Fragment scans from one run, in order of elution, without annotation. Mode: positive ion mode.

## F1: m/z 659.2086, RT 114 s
peaks = [(170.9360, 6), (185.0121, 37), (199.0288, 12), (203.0226, 11), (219.0175, 6), (229.0384, 50), (245.0329, 28), (247.0489, 10), (283.2065, 5), (289.0589, 70), (335.0633, 17), (335.1008, 11), (349.0803, 97), (366.0484, 5), (367.0908, 100), (409.1015, 98), (423.6830, 8)]

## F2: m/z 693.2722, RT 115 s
peaks = [(204.0655, 74), (221.0919, 100), (315.1321, 5), (366.1183, 13), (383.1441, 15), (475.1786, 4), (547.8095, 4)]

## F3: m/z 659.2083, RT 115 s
peaks = [(157.1305, 5), (185.0118, 37), (199.0278, 9), (203.0222, 12), (229.0378, 56), (245.0336, 39), (247.0489, 12), (270.2602, 5), (273.9248, 5), (289.0593, 57), (312.3608, 5), (349.0803, 87), (367.0911, 89), (409.1021, 100), (435.1183, 7)]

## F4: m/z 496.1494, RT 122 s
peaks = [(158.9967, 8), (166.0861, 5), (177.0069, 5), (222.0434, 13), (240.0548, 12), (264.0541, 100), (272.0585, 12), (282.0646, 18), (290.0689, 11), (324.0751, 8), (332.0813, 4), (496.1473, 10)]

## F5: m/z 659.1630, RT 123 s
peaks = [(158.9964, 56), (177.0070, 25), (219.0177, 30), (254.9944, 44), (271.0489, 10), (273.0045, 100), (349.0792, 5), (367.0468, 74), (391.0895, 25)]

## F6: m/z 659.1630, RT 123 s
peaks = [(158.9964, 54), (177.0069, 29), (219.0174, 33), (254.9944, 41), (271.0490, 10), (273.0046, 100), (367.0464, 71), (367.0916, 5), (391.0910, 35)]

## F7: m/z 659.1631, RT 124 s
peaks = [(158.9964, 56), (177.0069, 27), (211.0278, 4), (219.0171, 29), (254.9937, 48), (271.0481, 11), (273.0046, 100), (349.0782, 5), (367.0467, 76), (367.0916, 6), (385.0563, 4), (391.0912, 32)]

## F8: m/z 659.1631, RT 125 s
peaks = [(98.9764, 7), (158.9965, 55), (177.0069, 25), (219.0173, 35), (254.9939, 43), (255.1305, 4), (271.0492, 12), (273.0047, 100), (349.0814, 5), (367.0468, 74), (391.0904, 30)]

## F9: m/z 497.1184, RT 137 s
peaks = [(74.8851, 5), (111.0175, 4), (128.0394, 4), (158.9968, 9), (185.0121, 79), (199.0281, 19), (203.0220, 21), (219.0172, 12), (229.0385, 68), (245.0333, 41), (247.0117, 8), (247.0489, 19), (289.0591, 26), (290.0662, 4), (349.0797, 50), (367.0477, 7), (367.0910, 100), (409.1029, 9), (435.1160, 16), (437.0971, 41), (497.1126, 40)]

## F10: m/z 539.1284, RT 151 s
peaks = [(237.0269, 5), (261.0279, 41), (279.0383, 89), (321.0492, 100), (335.0162, 6), (335.0579, 8), (373.0802, 36), (427.0764, 7), (433.0996, 10), (493.1195, 6)]

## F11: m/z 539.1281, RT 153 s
peaks = [(261.0278, 36), (279.0386, 70), (321.0492, 100), (335.0190, 6), (335.0561, 6), (373.0790, 26), (427.0789, 5), (433.1023, 5), (493.1264, 4)]

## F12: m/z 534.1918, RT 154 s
peaks = [(222.0438, 25), (240.0540, 14), (334.9742, 6), (351.1032, 5), (369.1122, 100), (387.1219, 13)]

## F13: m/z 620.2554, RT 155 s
peaks = [(120.0809, 44), (145.0490, 4), (163.0597, 5), (166.0862, 100), (181.7866, 4), (335.0278, 11), (335.0656, 4), (335.0866, 5), (335.1586, 5), (582.4459, 5)]

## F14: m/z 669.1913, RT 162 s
peaks = [(144.9809, 10), (158.9966, 26), (162.9913, 8), (177.0069, 13), (205.0019, 41), (219.0178, 7), (223.0127, 18), (265.0229, 100), (271.0491, 17), (283.0331, 12), (335.0175, 6), (335.0592, 6), (349.0806, 6), (377.0752, 90), (391.0910, 33)]

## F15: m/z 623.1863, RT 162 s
peaks = [(98.9759, 4), (158.9963, 37), (177.0071, 18), (211.0283, 4), (219.0175, 11), (229.0389, 12), (271.0489, 50), (289.0591, 4), (331.0703, 9), (349.0799, 29), (391.0910, 100)]

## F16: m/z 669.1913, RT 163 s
peaks = [(144.9806, 12), (158.9964, 28), (162.9911, 7), (177.0066, 15), (205.0021, 46), (219.0175, 12), (223.0124, 19), (229.0371, 5), (265.0228, 100), (271.0486, 19), (283.0336, 16), (349.0815, 7), (377.0752, 94), (391.0909, 37)]

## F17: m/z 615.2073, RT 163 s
peaks = [(216.9396, 5), (348.7336, 6), (391.1023, 24), (503.1544, 74), (615.2069, 100)]

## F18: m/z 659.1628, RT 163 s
peaks = [(65.0507, 4), (77.9420, 5), (98.9764, 6), (158.9965, 59), (177.0067, 20), (188.0707, 8), (219.0171, 28), (254.9938, 37), (271.0493, 16), (273.0046, 100), (367.0468, 71), (391.0912, 19), (433.1322, 5)]

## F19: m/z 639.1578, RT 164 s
peaks = [(174.9688, 100), (233.9827, 9), (234.9899, 46), (287.0208, 15), (295.0122, 4), (347.0417, 23), (407.0645, 13)]

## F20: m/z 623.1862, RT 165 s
peaks = [(158.9965, 38), (177.0069, 18), (211.0278, 5), (219.0182, 11), (229.0384, 13), (247.0484, 5), (271.0489, 51), (331.0699, 9), (349.0802, 26), (391.0909, 100)]

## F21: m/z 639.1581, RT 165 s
peaks = [(174.9689, 100), (233.9817, 6), (234.9894, 32), (287.0204, 20), (347.0426, 17), (407.0642, 12)]

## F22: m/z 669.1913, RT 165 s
peaks = [(144.9806, 9), (158.9963, 29), (162.9914, 7), (177.0068, 13), (205.0019, 40), (219.0176, 10), (223.0125, 17), (265.0229, 100), (271.0489, 15), (283.0334, 15), (377.0751, 96), (391.0909, 35)]

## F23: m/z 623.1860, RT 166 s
peaks = [(158.9964, 28), (177.0068, 15), (219.0179, 10), (229.0386, 10), (271.0485, 45), (331.0694, 12), (349.0797, 24), (391.0908, 100)]

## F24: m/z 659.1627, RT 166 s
peaks = [(98.9770, 6), (140.0022, 7), (158.9962, 63), (177.0069, 27), (219.0171, 34), (254.9935, 49), (271.0492, 14), (273.0048, 100), (349.0822, 7), (367.0457, 95), (391.0906, 37), (491.9292, 8)]

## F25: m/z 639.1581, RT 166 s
peaks = [(50.0338, 6), (67.0371, 5), (174.9688, 100), (183.8076, 6), (234.9896, 46), (287.0219, 10), (335.0018, 12), (335.0406, 22), (347.0422, 22), (356.1592, 8), (407.0611, 9), (604.0761, 7)]

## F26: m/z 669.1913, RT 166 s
peaks = [(144.9810, 15), (158.9965, 34), (177.0073, 13), (205.0019, 40), (219.0172, 11), (223.0125, 18), (265.0228, 100), (271.0491, 16), (283.0334, 19), (335.0178, 8), (349.0804, 5), (377.0751, 98), (391.0909, 38)]

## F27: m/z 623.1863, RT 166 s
peaks = [(158.9964, 31), (177.0070, 16), (219.0175, 11), (229.0381, 12), (271.0493, 48), (331.0704, 7), (349.0811, 23), (391.0909, 100), (391.1419, 5)]

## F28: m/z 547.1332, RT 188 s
peaks = [(208.1661, 5), (334.9729, 4), (335.0072, 11), (335.0482, 4), (339.0745, 63), (345.0494, 6), (357.0845, 36), (363.0585, 6), (395.0977, 6), (501.1270, 100), (501.2389, 4)]

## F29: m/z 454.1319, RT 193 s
peaks = [(82.0741, 2), (179.9207, 1), (184.0580, 2), (292.0792, 19), (328.1000, 13), (334.9284, 6), (334.9802, 2), (423.5161, 2), (454.1321, 100)]

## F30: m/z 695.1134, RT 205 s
peaks = [(52.9346, 5), (77.0054, 6), (112.0230, 6), (124.1174, 6), (163.8402, 8), (277.2850, 6), (334.9868, 13), (335.0219, 14), (335.0627, 7), (350.7347, 6), (367.0124, 13), (385.0222, 49), (403.0336, 100), (415.0335, 19), (421.0435, 17), (427.0341, 26), (433.0423, 13), (445.0455, 32), (487.0524, 19), (505.0644, 35), (529.0663, 40)]

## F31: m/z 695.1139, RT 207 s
peaks = [(65.0218, 6), (95.8779, 7), (102.9239, 7), (105.0015, 7), (136.8649, 7), (148.1260, 8), (367.0126, 18), (385.0239, 51), (397.0255, 11), (403.0340, 100), (415.0351, 24), (421.0443, 12), (427.0332, 23), (433.0446, 14), (445.0451, 41), (487.0541, 21), (505.0682, 41), (529.0637, 41)]

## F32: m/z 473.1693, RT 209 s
peaks = [(98.9755, 5), (249.0796, 100), (267.0902, 20), (307.1214, 62), (427.1636, 28), (473.1695, 11)]

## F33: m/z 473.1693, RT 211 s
peaks = [(158.9966, 5), (249.0796, 100), (267.0901, 20), (307.1215, 59), (427.1635, 32), (473.1695, 15)]

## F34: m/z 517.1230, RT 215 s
peaks = [(219.0169, 6), (237.0273, 6), (309.0643, 19), (327.0748, 41), (369.0852, 5), (471.1171, 100), (489.1270, 5)]

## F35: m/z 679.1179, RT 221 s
peaks = [(351.0161, 12), (369.0275, 59), (381.0303, 7), (387.0385, 100), (399.0386, 26), (405.0508, 16), (411.0378, 33), (417.0492, 14), (429.0492, 42), (453.0517, 5), (471.0589, 27), (489.0695, 49), (513.0705, 48), (531.0818, 5), (633.1119, 5)]

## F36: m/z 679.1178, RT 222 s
peaks = [(351.0202, 12), (369.0277, 64), (381.0287, 5), (387.0382, 100), (399.0378, 29), (405.0494, 19), (411.0392, 30), (417.0489, 12), (429.0493, 41), (453.0536, 5), (471.0585, 26), (489.0696, 46), (513.0707, 43), (531.0812, 5), (633.1122, 7)]

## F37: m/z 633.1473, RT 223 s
peaks = [(181.0499, 5), (351.0495, 7), (381.0574, 7), (387.0386, 10), (399.0380, 4), (420.0475, 4), (435.0686, 11), (453.0796, 55), (471.0915, 100), (633.1408, 81)]

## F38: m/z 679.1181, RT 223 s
peaks = [(351.0184, 16), (369.0271, 62), (375.1908, 5), (381.0287, 5), (387.0388, 100), (399.0396, 32), (405.0490, 16), (411.0391, 34), (417.0492, 19), (429.0490, 47), (471.0610, 32), (489.0708, 41), (512.0814, 6), (513.0692, 47), (531.0834, 8), (633.1057, 9), (644.7220, 6)]

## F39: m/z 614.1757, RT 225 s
peaks = [(300.0577, 65), (313.0704, 92), (330.0685, 100), (331.0705, 67), (332.0740, 83), (354.0692, 94), (355.0703, 57), (356.0735, 66), (383.0603, 68), (384.0798, 70), (385.0816, 57), (386.0841, 82), (392.0661, 59), (397.0870, 55), (398.0850, 64), (414.0902, 55), (415.0973, 90), (416.0954, 81), (432.1006, 54), (433.1052, 77), (434.1063, 82), (443.0826, 57)]

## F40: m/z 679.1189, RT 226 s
peaks = [(82.9289, 5), (127.0401, 4), (193.1596, 5), (251.2364, 5), (351.0184, 12), (357.3828, 5), (369.0290, 62), (387.0385, 100), (399.0382, 22), (405.0481, 20), (411.0392, 32), (417.0482, 14), (429.0503, 40), (453.0459, 7), (471.0586, 27), (489.0700, 46), (513.0718, 39), (531.0787, 6), (549.5186, 5), (633.1176, 6)]

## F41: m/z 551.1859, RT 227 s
peaks = [(127.0391, 6), (173.1323, 4), (174.1357, 5), (185.0709, 6), (209.1535, 6), (213.0658, 100), (339.0980, 26), (357.1076, 30), (551.1871, 28)]

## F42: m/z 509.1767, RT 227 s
peaks = [(213.0657, 100), (339.0972, 17), (357.1075, 13), (509.1761, 15)]

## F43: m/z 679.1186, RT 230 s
peaks = [(272.9400, 4), (327.7174, 4), (351.0199, 14), (364.7664, 5), (369.0279, 57), (381.0287, 6), (387.0385, 100), (399.0391, 30), (405.0476, 15), (411.0370, 23), (417.0497, 11), (429.0492, 34), (435.0392, 4), (453.0490, 6), (471.0618, 23), (489.0697, 44), (513.0688, 39), (531.0756, 6), (589.3459, 5), (633.1093, 7)]

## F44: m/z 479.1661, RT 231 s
peaks = [(185.0707, 5), (213.0656, 100), (339.0973, 17), (357.1078, 10), (479.1656, 15)]

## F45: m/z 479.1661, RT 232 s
peaks = [(177.0548, 7), (178.0579, 5), (213.0657, 100), (339.0970, 15), (357.1077, 11), (479.1674, 15)]

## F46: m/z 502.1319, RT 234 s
peaks = [(196.0604, 6), (218.0424, 38), (265.1182, 7), (296.0889, 4), (317.1126, 14), (340.0789, 86), (502.1316, 100)]

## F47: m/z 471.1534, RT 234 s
peaks = [(158.9964, 8), (305.1062, 17), (323.1164, 49), (341.1261, 12), (365.1276, 17), (425.1481, 100), (443.1587, 6), (471.1523, 7)]

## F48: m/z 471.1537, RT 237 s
peaks = [(158.9968, 6), (305.1056, 16), (323.1164, 53), (341.1264, 10), (365.1273, 16), (425.1480, 100), (443.1594, 4), (471.1574, 8)]

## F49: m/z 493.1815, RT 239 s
peaks = [(185.0711, 5), (213.0658, 100), (339.0976, 19), (357.1082, 12), (493.1818, 14)]

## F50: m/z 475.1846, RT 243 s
peaks = [(313.0703, 29), (429.1793, 100), (475.1843, 4)]

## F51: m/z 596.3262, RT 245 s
peaks = [(201.1636, 8), (207.1741, 8), (219.1740, 16), (283.0598, 35), (284.0631, 49), (313.0702, 51), (314.0736, 86), (337.0701, 34), (338.0737, 78), (362.0733, 10), (367.0809, 31), (368.0843, 80), (379.0810, 17), (380.0842, 51), (397.0914, 23), (398.0947, 73), (415.1019, 31), (416.1053, 100), (433.1124, 11), (434.1158, 41), (476.1264, 8), (578.1577, 13)]

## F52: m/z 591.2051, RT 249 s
peaks = [(60.9025, 2), (127.0383, 5), (181.8877, 3), (232.0697, 12), (351.1037, 14), (355.1943, 3), (365.1185, 9), (381.1151, 4), (429.1510, 12), (543.1729, 3), (561.1982, 3), (591.2011, 100)]

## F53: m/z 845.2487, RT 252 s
peaks = [(60.0394, 3), (71.1000, 4), (86.1000, 4), (100.1304, 5), (131.8699, 4), (177.0546, 12), (178.0582, 8), (211.9140, 4), (326.1105, 5), (356.1210, 7), (373.1310, 7), (557.1616, 13), (575.1770, 6), (683.1966, 6), (719.2161, 47), (832.6754, 5), (845.2473, 100)]

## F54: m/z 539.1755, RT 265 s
peaks = [(127.0390, 16), (137.0597, 8), (177.0545, 41), (219.0652, 18), (251.0911, 85), (312.1312, 6), (395.1337, 9), (413.1439, 11), (539.1728, 100)]

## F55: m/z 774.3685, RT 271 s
peaks = [(70.0658, 14), (112.0874, 7), (175.0869, 8), (177.0550, 5), (207.0647, 11), (272.1403, 9), (288.3388, 4), (300.1335, 16), (346.1550, 4), (352.8887, 4), (431.4351, 4), (500.4341, 4), (508.9996, 5), (621.9314, 4), (746.3714, 6), (774.3662, 100)]

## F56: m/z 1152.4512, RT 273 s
peaks = [(137.0599, 18), (163.0751, 14), (167.0701, 51), (179.0704, 27), (181.0493, 55), (191.0703, 67), (205.0858, 21), (233.0807, 17), (235.0954, 23), (263.0909, 27), (357.1336, 17), (385.1280, 92), (387.1430, 18), (416.1468, 22), (417.1543, 100), (565.2056, 88), (577.2029, 19), (595.2123, 11), (613.2273, 64), (727.2579, 12), (775.2780, 99), (937.3329, 20)]

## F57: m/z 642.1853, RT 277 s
peaks = [(56.0503, 21), (83.0497, 4), (111.0443, 8), (120.0477, 5), (151.0389, 100), (166.0533, 6), (169.0495, 5), (181.0494, 77), (206.0809, 6), (225.0392, 14), (249.0747, 5), (251.0545, 6), (252.0863, 46), (273.0766, 6), (298.0744, 10), (313.0918, 11), (316.0845, 30), (327.1068, 26)]

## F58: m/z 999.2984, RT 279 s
peaks = [(109.0284, 4), (127.0390, 54), (145.0493, 4), (151.0389, 100), (169.0493, 8), (279.0861, 11), (295.0818, 7)]

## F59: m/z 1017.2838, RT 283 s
peaks = [(82.9134, 1), (269.0627, 3), (329.0830, 3), (335.0906, 2), (335.1224, 2), (395.0945, 20), (455.1166, 12), (563.1751, 4), (581.1484, 2), (619.1650, 6), (745.1958, 4), (765.2137, 9), (871.2262, 3), (891.2482, 24), (1017.2824, 100)]

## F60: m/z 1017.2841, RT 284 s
peaks = [(96.0799, 2), (269.0635, 4), (395.0979, 17), (455.1176, 15), (581.1547, 4), (594.8782, 3), (619.1602, 4), (745.1926, 6), (747.6699, 3), (765.2233, 11), (779.5868, 3), (886.6063, 3), (891.2497, 27), (1017.2827, 100)]

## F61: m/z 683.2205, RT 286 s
peaks = [(127.0392, 12), (177.0547, 73), (219.0649, 30), (251.0913, 100), (557.1624, 14)]

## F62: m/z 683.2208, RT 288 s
peaks = [(127.0391, 16), (177.0547, 66), (219.0653, 25), (251.0913, 100)]

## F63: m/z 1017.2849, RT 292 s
peaks = [(329.0841, 7), (395.0951, 1), (455.1153, 30), (619.1628, 3), (745.1917, 5), (747.2305, 3), (765.2229, 3), (871.2273, 3), (891.2511, 19), (1017.2834, 100)]

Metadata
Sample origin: Saponaria officinalis
Instrument: Orbitrap Fusion
Setting: botanical garden, adult live plants
Material: leaf
Dataset: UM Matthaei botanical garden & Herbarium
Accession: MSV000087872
